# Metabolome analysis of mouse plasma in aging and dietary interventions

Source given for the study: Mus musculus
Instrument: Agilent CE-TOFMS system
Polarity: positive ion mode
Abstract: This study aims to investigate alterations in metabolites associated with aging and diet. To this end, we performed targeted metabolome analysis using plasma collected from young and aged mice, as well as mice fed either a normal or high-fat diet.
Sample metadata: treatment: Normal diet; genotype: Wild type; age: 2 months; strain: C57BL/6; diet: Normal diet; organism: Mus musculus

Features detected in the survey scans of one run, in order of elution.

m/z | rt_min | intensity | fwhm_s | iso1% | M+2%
153.031 | 26.92 | 7.7e3 | 43 | - | -
66.277 | 26.92 | 7.4e3 | 5 | - | -
425.213 | 26.92 | 6.8e3 | 11 | - | -
66.531 | 26.92 | 5.1e3 | 5 | - | -
66.964 | 26.93 | 3.4e3 | 5 | - | -
107.073 | 26.93 | 3.2e3 | 4 | - | -
68.080 | 26.93 | 2.8e3 | 7 | - | -
197.229 | 26.93 | 2.2e3 | 25 | - | -
68.997 | 26.95 | 6.1e3 | 33 | - | -
64.961 | 26.96 | 2.6e3 | 5 | - | -
197.224 | 26.96 | 2.4e3 | 12 | - | -
66.526 | 26.97 | 4.9e3 | 6 | - | -
67.475 | 26.97 | 2.2e3 | 6 | - | -
377.330 | 26.98 | 3.0e3 | 78 | - | -
66.804 | 26.99 | 3.8e3 | 9 | - | -
116.996 | 27.01 | 5.1e3 | 11 | - | -
67.295 | 27.01 | 2.6e3 | 5 | - | -
197.229 | 27.02 | 2.2e3 | 4 | - | -
66.625 | 27.04 | 4.5e3 | 9 | - | -
67.026 | 27.04 | 3.1e3 | 3 | - | -
66.258 | 27.05 | 7.6e3 | 9 | - | -
68.076 | 27.05 | 2.8e3 | 6 | - | -
429.320 | 27.05 | 2.3e3 | 27 | - | -
122.058 | 27.07 | 2.3e3 | 13 | - | -
129.029 | 27.08 | 8.2e3 | 17 | - | -
66.992 | 27.08 | 3.1e3 | 6 | - | -
68.997 | 27.11 | 5.8e3 | 65 | - | -
311.261 | 27.11 | 4.4e3 | 6 | - | -
182.038 | 27.11 | 3.0e3 | 3 | - | -
97.212 | 27.11 | 2.3e3 | 11 | - | -
64.020 | 27.12 | 2.8e3 | 7 | - | -
135.028 | 27.13 | 3.8e3 | 51 | - | -
182.033 | 27.14 | 3.3e3 | 3 | - | -
84.961 | 27.14 | 2.8e3 | 65 | - | -
116.986 | 27.15 | 5.0e3 | 11 | - | -
161.059 | 27.19 | 3.1e3 | 20 | - | -
66.253 | 27.21 | 7.6e3 | 4 | - | -
93.053 | 27.21 | 3.3e3 | 7 | - | -
64.017 | 27.21 | 3.0e3 | 41 | - | -
83.150 | 27.21 | 2.5e3 | 7 | - | -
68.020 | 27.22 | 4.2e3 | 42 | - | -
122.059 | 27.22 | 2.2e3 | 3 | - | -
66.024 | 27.23 | 8.4e3 | 6 | - | -
66.992 | 27.24 | 3.1e3 | 7 | - | -
182.038 | 27.24 | 2.8e3 | 5 | - | -
87.077 | 27.24 | 2.5e3 | 11 | - | -
162.991 | 27.25 | 4.6e3 | 47 | - | -
129.033 | 27.27 | 8.1e3 | 14 | - | -
197.224 | 27.29 | 2.2e3 | 9 | - | -
297.239 | 27.31 | 2.7e3 | 7 | - | -
135.028 | 27.33 | 3.3e3 | 12 | - | -
182.033 | 27.33 | 2.9e3 | 11 | - | -
116.996 | 27.34 | 4.9e3 | 5 | - | -
67.181 | 27.36 | 3.0e3 | 3 | - | -
297.245 | 27.36 | 2.5e3 | 5 | - | -
137.032 | 27.36 | 2.2e3 | 21 | - | -
129.029 | 27.38 | 8.5e3 | 32 | - | -
137.032 | 27.38 | 2.2e3 | 21 | - | -
83.150 | 27.39 | 2.5e3 | 14 | - | -
267.228 | 27.39 | 2.3e3 | 6 | - | -
66.733 | 27.41 | 4.0e3 | 7 | - | -
66.785 | 27.41 | 3.7e3 | 6 | - | -
66.983 | 27.42 | 3.1e3 | 9 | - | -
197.229 | 27.42 | 2.5e3 | 37 | - | -
153.031 | 27.44 | 7.4e3 | 27 | - | -
425.220 | 27.44 | 5.8e3 | 5 | - | -
182.038 | 27.44 | 2.9e3 | 6 | - | -
165.015 | 27.45 | 2.7e3 | 61 | - | -
165.063 | 27.46 | 6.9e3 | 57 | - | -
66.277 | 27.47 | 7.1e3 | 5 | - | -
66.465 | 27.47 | 5.7e3 | 7 | - | -
66.258 | 27.53 | 7.4e3 | 5 | - | -
73.063 | 27.53 | 6.5e3 | 599 | - | -
87.081 | 27.53 | 2.4e3 | 29 | - | -
153.035 | 27.56 | 7.0e3 | 6 | - | -
107.069 | 27.57 | 4.3e3 | 43 | - | -
182.038 | 27.57 | 2.9e3 | 7 | - | -
93.050 | 27.58 | 3.9e3 | 52 | - | -
297.239 | 27.58 | 3.1e3 | 46 | - | -
65.996 | 27.59 | 8.7e3 | 7 | - | -
66.667 | 27.59 | 4.4e3 | 7 | - | -
161.059 | 27.59 | 2.9e3 | 28 | - | -
64.016 | 27.61 | 2.9e3 | 23 | - | -
97.172 | 27.62 | 6.0e3 | 203 | - | -
107.073 | 27.62 | 3.4e3 | 5 | - | -
135.024 | 27.62 | 3.4e3 | 11 | - | -
87.042 | 27.63 | 3.5e3 | 401 | - | -
457.347 | 27.63 | 2.3e3 | 4 | - | -
66.024 | 27.64 | 8.6e3 | 4 | - | -
66.634 | 27.64 | 4.3e3 | 9 | - | -
67.200 | 27.66 | 3.0e3 | 5 | - | -
369.296 | 27.69 | 4.0e3 | 11 | - | -
66.376 | 27.73 | 6.0e3 | 9 | - | -
267.229 | 27.74 | 2.3e3 | 17 | - | -
84.077 | 27.75 | 2.2e3 | 228 | - | -
165.059 | 27.78 | 6.4e3 | 7 | - | -
116.986 | 27.78 | 4.8e3 | 16 | - | -
67.228 | 27.78 | 3.1e3 | 15 | - | -
162.996 | 27.79 | 4.1e3 | 19 | - | -
68.072 | 27.79 | 2.6e3 | 7 | - | -
66.254 | 27.81 | 7.5e3 | 6 | - | -
135.024 | 27.81 | 3.8e3 | 20 | - | -
457.346 | 27.81 | 2.7e3 | 10 | - | -
66.024 | 27.83 | 8.7e3 | 8 | - | -
66.230 | 27.84 | 8.3e3 | 7 | - | -
66.955 | 27.84 | 3.2e3 | 4 | - | -
197.229 | 27.85 | 2.3e3 | 15 | - | -
69.000 | 27.86 | 5.0e3 | 9 | - | -
67.295 | 27.86 | 2.6e3 | 6 | - | -
67.323 | 27.86 | 2.5e3 | 8 | - | -
67.021 | 27.88 | 3.2e3 | 12 | - | -
68.019 | 27.89 | 4.4e3 | 7 | - | -
66.733 | 27.89 | 4.0e3 | 4 | - | -
67.394 | 27.91 | 2.3e3 | 9 | - | -
162.991 | 27.92 | 4.7e3 | 46 | - | -
135.028 | 27.92 | 3.4e3 | 35 | - | -
64.016 | 27.96 | 3.0e3 | 27 | - | -
66.503 | 27.97 | 4.9e3 | 5 | - | -
93.053 | 27.98 | 3.7e3 | 5 | - | -
164.985 | 27.98 | 2.4e3 | 61 | - | -
197.224 | 27.99 | 2.2e3 | 5 | - | -
66.029 | 28.01 | 8.6e3 | 9 | - | -
122.059 | 28.01 | 2.2e3 | 67 | - | -
87.080 | 28.02 | 2.7e3 | 20 | - | -
66.728 | 28.03 | 4.0e3 | 5 | - | -
66.908 | 28.03 | 3.4e3 | 7 | - | -
66.676 | 28.05 | 4.1e3 | 4 | - | -
84.963 | 28.05 | 2.7e3 | 15 | - | -
66.361 | 28.06 | 6.2e3 | 10 | - | -
59.050 | 28.07 | 2.6e3 | 1007 | - | -
66.413 | 28.08 | 5.9e3 | 5 | - | -
83.150 | 28.09 | 2.6e3 | 17 | - | -
385.299 | 28.09 | 2.3e3 | 4 | - | -
67.579 | 28.09 | 2.2e3 | 7 | - | -
66.230 | 28.11 | 8.0e3 | 7 | - | -
165.063 | 28.12 | 6.6e3 | 49 | - | -
97.203 | 28.12 | 2.4e3 | 6 | - | -
66.587 | 28.13 | 4.7e3 | 7 | - | -
135.024 | 28.13 | 3.4e3 | 9 | - | -
137.032 | 28.13 | 2.3e3 | 58 | - | -
84.959 | 28.14 | 3.1e3 | 8 | - | -
116.996 | 28.16 | 5.1e3 | 14 | - | -
67.465 | 28.16 | 2.4e3 | 8 | - | -
64.947 | 28.17 | 2.2e3 | 6 | - | -
69.000 | 28.18 | 5.0e3 | 5 | - | -
64.923 | 28.18 | 2.2e3 | 6 | - | -
66.230 | 28.19 | 8.2e3 | 3 | - | -
67.413 | 28.19 | 2.6e3 | 4 | - | -
83.150 | 28.21 | 2.7e3 | 17 | - | -
67.361 | 28.21 | 2.5e3 | 10 | - | -
68.076 | 28.22 | 2.7e3 | 8 | - | -
66.460 | 28.23 | 5.4e3 | 5 | - | -
153.031 | 28.24 | 7.4e3 | 20 | - | -
67.276 | 28.25 | 2.7e3 | 6 | - | -
68.020 | 28.28 | 4.4e3 | 35 | - | -
66.794 | 28.29 | 3.8e3 | 5 | - | -
66.710 | 28.31 | 3.9e3 | 5 | - | -
67.522 | 28.31 | 2.2e3 | 9 | - | -
297.239 | 28.32 | 2.7e3 | 14 | - | -
197.229 | 28.32 | 2.4e3 | 25 | - | -
87.082 | 28.33 | 2.6e3 | 36 | - | -
116.986 | 28.34 | 4.3e3 | 9 | - | -
93.050 | 28.34 | 4.0e3 | 37 | - | -
377.330 | 28.34 | 3.1e3 | 59 | - | -
64.016 | 28.34 | 2.8e3 | 8 | - | -
153.031 | 28.38 | 7.1e3 | 6 | - | -
64.980 | 28.38 | 2.7e3 | 6 | - | -
64.020 | 28.41 | 3.0e3 | 35 | - | -
51.106 | 28.41 | 2.4e3 | 142 | - | -
64.923 | 28.44 | 2.4e3 | 7 | - | -
67.190 | 28.45 | 3.1e3 | 8 | - | -
487.359 | 28.46 | 3.3e3 | 435 | - | -
66.418 | 28.47 | 5.6e3 | 11 | - | -
162.995 | 28.47 | 3.6e3 | 6 | - | -
66.399 | 28.48 | 6.1e3 | 9 | - | -
66.380 | 28.49 | 6.0e3 | 3 | - | -
135.024 | 28.49 | 3.5e3 | 5 | - | -
67.021 | 28.49 | 3.2e3 | 3 | - | -
425.213 | 28.51 | 6.8e3 | 62 | - | -
125.039 | 28.51 | 3.3e3 | 795 | - | -
107.073 | 28.52 | 3.5e3 | 26 | - | -
297.239 | 28.52 | 3.0e3 | 11 | - | -
66.277 | 28.53 | 7.1e3 | 5 | - | -
107.069 | 28.53 | 3.5e3 | 7 | - | -
66.230 | 28.56 | 8.1e3 | 5 | - | -
153.031 | 28.57 | 7.6e3 | 7 | - | -
116.996 | 28.57 | 5.4e3 | 7 | - | -
64.020 | 28.57 | 2.4e3 | 4 | - | -
267.234 | 28.59 | 2.2e3 | 8 | - | -
425.213 | 28.63 | 6.5e3 | 17 | - | -
66.889 | 28.63 | 3.4e3 | 5 | - | -
83.150 | 28.64 | 2.6e3 | 5 | - | -
267.228 | 28.64 | 2.3e3 | 4 | - | -
429.320 | 28.68 | 2.2e3 | 91 | - | -
64.877 | 28.72 | 2.2e3 | 5 | - | -
66.578 | 28.74 | 4.8e3 | 3 | - | -
165.063 | 28.75 | 6.5e3 | 11 | - | -
67.295 | 28.75 | 2.6e3 | 3 | - | -
68.020 | 28.76 | 4.3e3 | 17 | - | -
93.051 | 28.76 | 3.7e3 | 25 | - | -
